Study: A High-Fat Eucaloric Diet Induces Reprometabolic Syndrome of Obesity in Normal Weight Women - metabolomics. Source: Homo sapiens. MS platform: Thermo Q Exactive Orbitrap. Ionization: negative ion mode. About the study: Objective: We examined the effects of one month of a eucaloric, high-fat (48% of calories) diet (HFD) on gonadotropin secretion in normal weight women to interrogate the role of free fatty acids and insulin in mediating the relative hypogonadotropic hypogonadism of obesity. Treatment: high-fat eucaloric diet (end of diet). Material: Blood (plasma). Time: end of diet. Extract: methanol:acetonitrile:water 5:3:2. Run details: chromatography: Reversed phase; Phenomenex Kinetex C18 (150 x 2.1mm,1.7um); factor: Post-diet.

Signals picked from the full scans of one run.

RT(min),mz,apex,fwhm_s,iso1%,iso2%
1.94,636.350,1.1e5,5,-,-
1.94,305.033,9.5e4,5,-,-
1.94,588.331,8.8e4,6,-,-
1.94,303.200,8.4e4,2,-,-
1.94,367.216,7.7e4,1,-,-
1.94,866.554,7.1e4,5,76,-
1.94,208.119,6.5e4,5,-,-
1.94,305.180,5.7e4,11,-,-
1.94,838.561,5.7e4,4,-,-
1.94,190.050,5.3e4,3,-,-
1.94,251.113,4.6e4,3,-,-
1.94,163.079,4.4e4,3,-,-
1.94,624.314,4.1e4,3,-,-
1.95,208.105,2.5e5,5,22,-
1.95,331.192,1.6e5,2,-,-
1.95,760.514,1.1e5,6,37,-
1.95,479.138,8.4e4,1,-,-
1.95,857.676,5.0e4,5,-,-
1.95,298.120,4.5e4,2,-,-
1.95,747.567,4.4e4,2,-,-
1.95,248.961,3.9e4,3,-,-
1.95,407.208,4.7e5,2,22,-
1.95,421.225,4.7e5,3,22,-
1.95,337.206,2.1e5,2,-,-
1.95,307.195,1.3e5,3,-,-
1.95,203.046,1.2e5,2,-,-
1.95,419.248,9.7e4,12,-,-
1.95,500.279,9.1e4,14,-,-
1.95,183.102,7.5e4,10,-,-
1.95,405.192,5.7e4,1,-,-
1.95,652.384,5.5e4,12,-,-
1.95,530.303,5.3e4,2,-,-
1.95,291.164,4.8e4,4,-,-
1.95,287.150,4.7e4,3,-,-
1.95,327.218,4.6e4,4,-,-
1.96,602.347,1.1e5,5,34,-
1.96,750.530,8.8e4,18,49,-
1.96,143.020,5.6e4,16,-,-
1.96,761.582,5.2e4,8,-,-
1.96,623.339,4.6e4,3,-,-
1.96,716.525,3.5e4,2,-,-
1.96,150.001,2.7e5,3,-,-
1.96,199.133,1.8e5,4,-,-
1.96,218.963,5.1e4,7,-,-
1.96,134.046,3.8e4,10,-,-
1.96,315.099,3.4e4,2,-,-
1.97,885.551,1.1e5,9,64,-
1.97,381.232,1.0e5,2,-,-
1.97,295.086,6.7e4,5,-,-
1.97,373.242,6.7e4,13,-,-
1.97,590.347,6.0e4,7,-,-
1.97,666.400,5.1e4,7,-,-
1.97,389.237,5.1e4,21,-,-
1.97,238.098,4.9e4,5,-,-
1.97,131.070,4.8e4,12,-,-
1.97,297.120,4.1e5,6,-,-
1.97,333.208,2.6e5,3,22,-
1.97,213.149,2.3e5,14,-,-
1.97,257.176,1.5e5,5,-,-
1.97,277.145,1.3e5,3,-,-
1.97,321.211,9.5e4,3,-,-
1.97,580.328,9.5e4,5,-,-
1.97,604.363,7.3e4,8,-,-
1.97,638.369,6.6e4,13,-,-
1.97,375.258,5.6e4,18,-,-
1.97,294.179,5.5e4,2,-,-
1.97,125.023,5.5e4,8,-,-
1.97,239.165,5.4e4,2,-,-
1.97,371.084,5.2e4,4,-,-
1.97,680.415,4.9e4,8,-,-
1.97,411.241,4.0e4,2,-,-
1.98,353.217,6.1e4,4,-,-
1.98,351.221,6.0e4,2,-,-
1.98,188.071,4.3e4,2,-,-
1.98,275.165,4.1e4,2,-,-
1.99,419.230,5.9e4,8,-,-
1.99,152.034,1.3e5,2,-,-
2.00,473.283,1.8e5,3,33,-
2.00,497.129,5.9e4,4,-,-
2.00,195.138,3.5e4,3,-,-
2.00,660.351,3.5e4,2,-,-
2.00,111.044,3.3e4,5,-,-
2.00,269.176,9.9e4,10,-,-
2.00,803.565,9.8e4,20,-,-
2.00,433.263,8.4e4,13,-,-
2.00,632.319,6.8e4,5,-,-
2.00,165.055,6.2e4,2,-,-
2.00,112.986,6.1e4,23,-,-
2.00,646.335,6.0e4,4,-,-
2.00,343.071,5.8e4,5,-,-
2.00,524.148,5.2e4,4,-,-
2.00,225.113,5.2e4,7,-,-
2.00,918.548,5.1e4,11,-,-
2.00,281.176,5.1e4,7,-,-
2.00,290.198,5.0e4,1,-,-
2.00,528.274,4.3e4,3,-,-
2.00,156.004,3.4e4,3,-,-
2.01,199.170,1.8e5,4,-,-
2.01,270.208,1.6e5,3,-,-
2.01,343.213,1.4e5,4,-,-
2.01,805.580,6.7e4,27,-,-
2.01,299.198,6.1e4,1,-,-
2.01,806.592,5.9e4,13,-,-
2.01,371.226,5.3e4,16,-,-
2.01,878.585,4.6e4,4,-,-
2.01,664.383,4.3e4,5,-,-
2.01,272.187,4.1e4,1,-,-
2.01,257.133,4.1e4,6,-,-
2.01,102.018,3.5e4,2,-,-
2.01,357.087,5.6e4,7,-,-
2.01,431.247,5.4e4,8,-,-
2.01,446.140,5.2e4,11,-,-
2.01,483.246,3.4e4,2,-,-
2.01,135.944,3.4e4,3,-,-
2.03,262.976,6.3e4,13,-,-
2.03,276.992,3.4e4,4,-,-
2.03,99.007,3.1e4,4,-,-
2.03,209.118,2.2e5,11,-,-
2.03,417.232,6.5e4,10,-,-
2.03,313.121,6.2e4,2,-,-
2.03,599.321,5.8e4,3,-,-
2.03,268.192,5.3e4,7,-,-
2.03,197.118,3.6e4,4,-,-
2.04,478.295,3.3e5,6,26,-
2.04,153.091,2.4e5,4,-,-
2.04,297.047,2.1e5,2,-,-
2.04,583.382,1.5e5,17,-,-
2.04,211.127,1.3e5,10,-,-
2.04,504.110,1.0e5,8,-,-
2.04,155.107,9.7e4,9,-,-
2.04,405.229,7.7e4,1,-,-
2.04,315.058,7.4e4,2,-,-
2.04,521.119,6.7e4,7,-,-
2.04,319.195,6.0e4,8,-,-
2.04,433.237,5.9e4,6,-,-
2.04,203.107,5.8e4,3,-,-
2.04,507.158,5.4e4,7,-,-
2.04,331.192,5.3e4,4,-,-
2.04,256.846,4.2e4,4,-,-
2.04,198.931,3.4e4,2,-,-
2.04,215.051,1.5e5,2,-,-
2.04,191.107,1.2e5,8,-,-
2.04,125.096,7.4e4,4,-,-
2.04,160.935,4.3e4,8,-,-
2.05,159.117,1.5e5,4,-,-
2.06,503.109,2.4e5,10,-,-
2.06,445.138,2.2e5,14,-,-
2.06,612.332,8.2e4,11,-,-
2.06,291.160,7.1e4,4,-,-
2.06,360.266,5.7e4,7,-,-
2.06,179.071,4.4e4,2,-,-
2.06,878.587,3.6e4,3,-,-
2.07,311.118,1.7e5,7,-,-
2.07,626.347,8.4e4,6,-,-
2.07,826.561,6.0e4,20,-,-
2.07,224.027,2.2e5,3,-,-
2.07,285.066,1.7e5,2,-,-
2.07,91.021,8.8e4,2,-,-
2.07,226.181,5.8e4,2,-,-
2.07,552.331,4.3e4,4,-,-
2.08,286.203,1.7e5,3,-,-
2.08,445.193,8.7e4,2,-,-
2.08,286.087,3.5e4,3,-,-
2.08,582.379,4.3e5,19,-,-
2.08,271.192,1.4e5,3,-,-
2.08,420.287,1.3e5,7,-,-
2.08,96.066,6.8e4,12,-,-
2.08,248.961,6.2e4,10,-,-
2.08,422.258,5.5e4,8,-,-
2.08,272.187,3.9e4,2,-,-
2.08,821.611,3.5e4,6,-,-
2.09,371.139,4.4e5,6,19,8
2.09,580.363,2.9e5,11,36,-
2.09,215.165,2.5e5,9,-,-
2.09,566.348,2.0e5,5,31,-
2.09,764.546,1.3e5,23,-,-
2.09,164.950,9.1e4,2,-,-
2.09,579.225,7.0e4,2,-,-
2.09,295.192,6.9e4,7,-,-
2.09,283.211,5.3e4,3,-,-
2.09,94.509,4.5e4,17,-,-
2.10,283.192,2.3e5,14,18,-
2.10,335.223,4.4e4,3,-,-
2.10,167.107,3.1e5,3,-,-
2.10,802.561,2.1e5,20,-,-
2.10,277.145,1.5e5,4,-,-
2.10,315.197,7.7e4,2,-,-
2.10,359.119,6.6e4,6,-,-
2.10,716.524,6.3e4,4,-,-
2.10,448.167,5.8e4,6,-,-
2.10,347.226,5.2e4,7,-,-
2.10,932.564,5.0e4,11,-,-
2.10,168.989,4.4e4,9,-,-
2.10,181.123,4.1e4,3,-,-
2.10,307.177,3.9e4,3,-,-
2.11,468.192,3.8e5,11,26,-
2.11,282.208,2.9e5,5,-,-
2.11,403.253,2.9e5,12,25,26
2.11,435.279,9.0e4,16,-,-
2.11,497.168,7.5e4,8,-,-
